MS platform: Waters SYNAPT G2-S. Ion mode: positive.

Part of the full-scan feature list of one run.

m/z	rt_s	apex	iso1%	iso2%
709.018	610	5.8e2	-	-
500.018	610	5.6e2	-	-
351.202	610	7.6e2	59	-
550.021	610	7.4e2	-	-
490.226	611	9.9e2	-	-
554.015	611	9.8e2	-	-
301.657	611	8.6e2	-	-
360.196	611	7.3e2	-	-
515.258	611	6.9e2	-	-
292.118	611	1.2e3	-	-
69.029	611	8.2e2	-	-
363.134	611	5.9e2	-	-
433.175	611	5.8e2	-	-
571.271	611	1.4e3	52	-
433.204	611	1.1e3	-	-
449.214	611	1.1e3	-	-
559.281	611	7.7e2	47	-
241.155	611	7.6e2	-	-
311.168	611	7.5e2	-	-
239.673	611	7.1e2	-	-
362.150	611	6.2e2	-	-
603.024	611	9.5e2	-	-
514.272	611	9.3e2	-	-
449.235	612	7.0e2	-	-
361.170	612	6.1e2	-	-
471.522	612	5.6e2	-	-
552.019	613	1.3e3	-	-
435.218	613	6.3e2	-	-
280.652	613	5.8e2	-	-
268.661	613	9.5e2	-	-
283.180	613	6.8e2	-	-
872.481	613	6.1e2	-	-
1195.994	616	6.4e2	-	-
342.697	616	9.3e2	-	-
445.224	616	7.2e2	-	-
465.221	616	7.1e2	-	-
297.180	616	6.6e2	-	-
148.002	616	5.8e2	-	-
714.014	616	9.9e2	-	-
239.126	618	8.2e2	-	-
